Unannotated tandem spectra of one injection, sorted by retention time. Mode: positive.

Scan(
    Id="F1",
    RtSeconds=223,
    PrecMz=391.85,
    ions=[(278.61, 100.0), (260.35, 51.8), (259.24, 5.7), (166.60, 29.2), (148.90, 69.2)]
)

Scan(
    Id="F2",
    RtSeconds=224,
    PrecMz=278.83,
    ions=[(278.84, 97.7), (272.82, 4.9), (267.32, 5.8), (264.69, 9.1), (263.98, 19.3), (261.74, 13.6), (260.96, 43.9), (259.80, 6.8), (246.21, 8.4), (232.87, 12.6), (226.76, 6.7), (222.91, 4.0), (220.73, 5.1), (216.22, 4.8), (209.52, 9.5), (204.52, 65.9), (202.56, 4.3), (192.29, 4.2), (182.53, 9.3), (172.24, 10.8), (166.64, 100.0), (165.87, 4.8), (150.19, 10.1), (148.76, 56.0), (122.42, 12.3), (119.80, 4.6)]
)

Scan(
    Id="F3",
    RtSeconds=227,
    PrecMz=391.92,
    ions=[(278.64, 100.0), (260.31, 68.6), (166.70, 36.0), (148.86, 84.0), (112.59, 5.6)]
)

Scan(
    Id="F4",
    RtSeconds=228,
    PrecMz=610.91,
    ions=[(608.79, 5.2), (592.46, 13.4), (577.68, 6.5), (576.78, 9.3), (415.05, 5.0), (387.44, 14.5), (386.34, 11.8), (372.36, 10.1), (371.60, 7.3), (370.72, 19.2), (355.79, 37.7), (354.78, 100.0), (298.50, 9.4)]
)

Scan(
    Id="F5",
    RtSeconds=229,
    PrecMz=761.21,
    ions=[(760.93, 16.5), (759.23, 20.8), (743.63, 7.3), (742.60, 18.8), (505.79, 33.7), (504.73, 93.0), (503.78, 26.9), (502.98, 47.3), (431.77, 25.4), (430.74, 54.4), (429.72, 39.3), (428.82, 30.1), (361.26, 10.0), (360.52, 23.1), (359.45, 25.6), (358.16, 20.9), (356.70, 19.5), (354.77, 9.7), (326.20, 8.5), (301.54, 12.8), (300.49, 52.0), (299.57, 74.9), (298.43, 100.0), (286.37, 9.6), (283.71, 11.8), (282.84, 7.2), (280.98, 20.3), (267.95, 8.6)]
)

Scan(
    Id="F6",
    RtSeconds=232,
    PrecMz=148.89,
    ions=[(148.85, 100.0), (146.84, 1.5), (134.80, 1.6), (132.72, 2.0), (131.49, 1.7), (130.72, 5.6), (129.80, 3.0), (122.04, 1.8), (120.76, 1.3), (116.74, 1.9), (105.54, 1.2), (102.75, 2.3), (100.32, 1.2), (91.89, 0.6), (85.74, 1.8)]
)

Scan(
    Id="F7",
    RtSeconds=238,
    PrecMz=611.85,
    ions=[(611.84, 10.9), (593.61, 23.7), (578.53, 10.9), (577.67, 7.1), (387.76, 9.5), (387.01, 18.1), (386.31, 12.8), (372.17, 22.7), (369.98, 4.8), (356.79, 65.6), (355.83, 84.1), (354.78, 100.0), (299.61, 9.3), (298.56, 15.3), (296.20, 6.1), (286.55, 9.6), (285.83, 7.0), (284.64, 7.1), (238.29, 6.9)]
)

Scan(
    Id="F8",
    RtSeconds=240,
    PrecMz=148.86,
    ions=[(148.86, 100.0), (131.70, 1.3), (130.65, 4.2), (129.62, 4.2), (122.65, 1.0), (121.97, 1.2), (115.93, 3.2), (107.10, 2.6), (104.86, 0.8), (85.90, 1.2)]
)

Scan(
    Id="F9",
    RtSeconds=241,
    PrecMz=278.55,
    ions=[(268.48, 15.9), (263.40, 23.4), (261.83, 13.4), (260.94, 86.4), (259.98, 29.2), (249.84, 22.6), (248.82, 7.7), (242.71, 41.4), (235.84, 4.6), (234.79, 6.0), (233.36, 8.5), (232.37, 9.9), (231.47, 7.1), (221.80, 8.2), (206.22, 6.3), (204.70, 71.9), (203.55, 15.8), (201.07, 20.3), (178.70, 33.2), (172.58, 12.6), (166.69, 100.0), (162.97, 4.4), (154.59, 6.6), (148.71, 70.4), (133.92, 5.2), (115.39, 25.3), (100.36, 20.3), (94.79, 8.7)]
)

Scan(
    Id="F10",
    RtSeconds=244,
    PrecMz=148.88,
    ions=[(148.87, 100.0), (135.06, 0.6), (132.61, 1.1), (131.63, 1.3), (130.72, 5.0), (129.83, 0.6), (122.09, 0.6), (120.78, 2.5), (116.49, 1.7), (103.79, 1.9), (101.67, 1.1), (99.91, 2.5), (85.89, 0.5)]
)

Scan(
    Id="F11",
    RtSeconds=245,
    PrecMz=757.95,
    ions=[(502.65, 57.9), (428.66, 39.2), (414.80, 9.6), (358.38, 37.1), (354.77, 7.5), (344.40, 5.1), (312.35, 7.3), (298.52, 100.0), (297.71, 17.7), (282.68, 10.6), (280.83, 6.9), (266.76, 19.2)]
)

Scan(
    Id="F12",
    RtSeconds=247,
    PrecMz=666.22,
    ions=[(665.84, 100.0), (649.98, 4.3), (648.38, 13.3), (610.17, 11.0), (600.43, 14.9), (593.37, 15.8), (581.91, 4.4), (569.30, 10.7), (563.60, 3.5), (553.62, 26.2), (536.97, 20.6), (534.92, 14.5), (509.75, 12.5), (478.02, 13.0), (467.16, 13.7), (441.47, 19.7), (391.14, 14.8), (250.00, 10.1)]
)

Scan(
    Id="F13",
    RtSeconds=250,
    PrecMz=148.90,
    ions=[(148.85, 100.0), (147.19, 5.0), (138.07, 0.5), (134.61, 1.2), (132.66, 2.0), (131.69, 1.1), (130.64, 4.6), (129.92, 2.6), (122.16, 2.0), (120.75, 1.9), (116.29, 1.1), (104.92, 0.8), (85.73, 1.9)]
)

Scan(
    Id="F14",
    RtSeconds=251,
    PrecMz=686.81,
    ions=[(668.58, 5.9), (430.78, 100.0), (429.82, 28.2), (428.79, 36.5), (360.51, 11.6), (359.67, 7.0), (358.48, 12.8), (356.79, 6.3), (354.70, 4.2)]
)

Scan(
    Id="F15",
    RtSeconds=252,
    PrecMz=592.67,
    ions=[(592.71, 59.6), (577.81, 6.9), (516.06, 27.8), (506.19, 5.4), (502.62, 37.0), (501.75, 6.7), (479.38, 93.6), (465.21, 100.0), (451.43, 6.2), (450.74, 10.8), (435.47, 20.1), (430.19, 7.6), (420.74, 11.7), (419.64, 14.7), (415.46, 12.3), (403.46, 11.9), (331.28, 26.6)]
)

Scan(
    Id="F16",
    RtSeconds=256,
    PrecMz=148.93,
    ions=[(148.85, 100.0), (134.76, 2.4), (132.88, 1.7), (131.88, 3.5), (130.89, 2.1), (130.06, 2.1), (122.79, 1.1), (122.01, 3.5), (120.67, 2.2), (115.51, 2.0), (106.71, 2.9), (104.75, 1.3), (93.25, 2.6), (86.77, 1.1), (85.88, 1.8), (72.66, 1.4)]
)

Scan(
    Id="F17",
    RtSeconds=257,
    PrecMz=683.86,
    ions=[(460.34, 4.5), (428.74, 100.0), (372.61, 4.6), (358.45, 47.7), (354.80, 11.5)]
)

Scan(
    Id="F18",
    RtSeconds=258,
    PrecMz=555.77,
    ions=[(553.73, 6.4), (551.45, 10.0), (548.76, 32.1), (541.17, 63.5), (538.19, 28.7), (536.44, 7.5), (522.80, 23.6), (510.75, 43.4), (497.41, 23.5), (483.14, 5.4), (481.04, 11.2), (472.13, 32.1), (466.71, 11.4), (440.42, 13.5), (437.25, 24.3), (433.86, 18.5), (419.49, 19.2), (400.24, 12.0), (397.88, 14.0), (394.92, 100.0), (393.87, 5.5), (389.71, 31.0), (383.74, 14.1), (330.69, 7.9), (326.93, 55.9), (325.87, 6.7), (270.99, 11.5), (243.51, 7.3)]
)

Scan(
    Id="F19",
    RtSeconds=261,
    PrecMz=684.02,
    ions=[(683.76, 4.9), (460.24, 6.3), (428.75, 100.0), (358.37, 34.9), (354.88, 12.3), (284.60, 4.8)]
)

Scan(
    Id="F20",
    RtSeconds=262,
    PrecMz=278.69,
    ions=[(278.89, 79.0), (263.61, 9.4), (262.62, 8.4), (260.56, 19.3), (247.75, 5.3), (246.95, 7.6), (231.47, 4.7), (227.53, 8.7), (214.91, 6.9), (204.61, 38.6), (191.82, 4.2), (180.71, 8.1), (166.55, 100.0), (148.91, 28.4), (122.95, 4.8)]
)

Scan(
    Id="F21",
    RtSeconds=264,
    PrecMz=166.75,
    ions=[(166.84, 100.0), (148.69, 29.0), (138.75, 6.2), (134.55, 3.4), (120.85, 10.9), (119.87, 33.3), (106.91, 1.5)]
)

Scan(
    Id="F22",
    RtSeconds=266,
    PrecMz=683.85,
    ions=[(428.74, 100.0), (358.52, 38.6), (357.85, 5.4), (354.81, 12.0)]
)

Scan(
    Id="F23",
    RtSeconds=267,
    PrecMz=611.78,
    ions=[(593.61, 11.1), (577.67, 7.9), (387.14, 14.8), (374.39, 4.9), (373.50, 4.7), (372.49, 5.1), (371.73, 11.2), (370.68, 10.6), (356.80, 14.4), (355.78, 100.0), (354.73, 78.8), (300.56, 5.4), (299.54, 12.6), (298.62, 9.3), (297.87, 4.0), (284.51, 10.0), (238.57, 4.1)]
)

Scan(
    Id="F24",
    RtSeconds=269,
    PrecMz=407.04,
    ions=[(406.99, 100.0), (391.30, 33.9), (389.89, 51.0), (388.47, 28.2), (360.95, 38.2), (354.71, 20.7), (350.41, 18.9), (348.38, 13.4), (340.35, 39.2), (334.60, 47.0), (322.87, 40.6), (318.72, 19.5), (316.70, 21.6), (315.94, 26.5), (297.83, 20.3), (294.65, 21.6), (292.64, 18.5), (291.12, 13.4), (278.61, 88.5), (268.67, 19.3), (246.65, 21.3), (244.81, 19.6), (204.54, 15.8), (182.70, 15.4), (179.86, 13.8), (166.76, 47.2), (164.82, 29.0), (148.85, 56.2)]
)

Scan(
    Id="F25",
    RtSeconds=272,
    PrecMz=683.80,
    ions=[(460.41, 4.8), (428.71, 100.0), (358.44, 49.9), (354.82, 10.2), (284.65, 5.1)]
)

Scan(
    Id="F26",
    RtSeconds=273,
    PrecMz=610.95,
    ions=[(610.78, 9.8), (592.63, 11.1), (577.08, 10.0), (388.06, 4.0), (387.15, 5.7), (386.34, 9.9), (372.59, 5.6), (371.81, 5.7), (370.70, 4.1), (355.77, 60.5), (354.76, 100.0), (299.53, 8.1), (298.44, 13.7), (285.62, 5.4), (284.67, 12.1)]
)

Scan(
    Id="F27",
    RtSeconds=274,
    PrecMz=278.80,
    ions=[(278.87, 96.6), (268.53, 5.9), (261.67, 5.7), (260.93, 11.6), (260.23, 19.6), (242.76, 4.2), (238.73, 7.6), (209.55, 5.1), (204.56, 17.8), (202.74, 6.8), (192.44, 8.8), (180.49, 6.4), (178.77, 4.5), (166.64, 100.0), (165.00, 5.1), (148.91, 31.6), (124.40, 4.7), (104.63, 4.2)]
)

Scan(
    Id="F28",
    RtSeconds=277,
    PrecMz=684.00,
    ions=[(428.75, 100.0), (358.41, 39.7), (354.81, 11.7), (298.58, 4.4), (284.57, 4.3)]
)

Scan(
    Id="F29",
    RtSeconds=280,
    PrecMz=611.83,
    ions=[(611.88, 6.8), (593.74, 10.9), (577.58, 13.9), (387.38, 7.4), (386.05, 5.9), (374.75, 4.1), (372.76, 4.7), (371.62, 14.6), (370.76, 7.3), (356.76, 20.5), (355.77, 100.0), (354.81, 99.7), (299.20, 5.2), (298.25, 7.0), (286.64, 5.4), (285.53, 6.6), (284.54, 8.0)]
)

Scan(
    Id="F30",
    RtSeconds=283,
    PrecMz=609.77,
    ions=[(576.72, 4.9), (386.39, 13.0), (372.28, 5.4), (370.64, 5.0), (354.75, 100.0), (298.56, 14.6), (284.65, 18.1), (268.89, 5.0), (238.47, 6.6)]
)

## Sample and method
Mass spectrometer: LCQ Advantage
Preparation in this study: Culture extracts fractionated into seven fractions (A-G), each run in triplicate; LC-MS/MS on an LCQ Advantage ion trap.
Run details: run type: medium control; treatment: taurolithocholic acid (TLCA)
Project: Biofilm inhibitor taurolithocholic acid alters colony morphology, specialized metabolism, and virulence of Pseudomonas aeruginosa
Keywords: Bile acids, biofilms, taurolithocholic acid
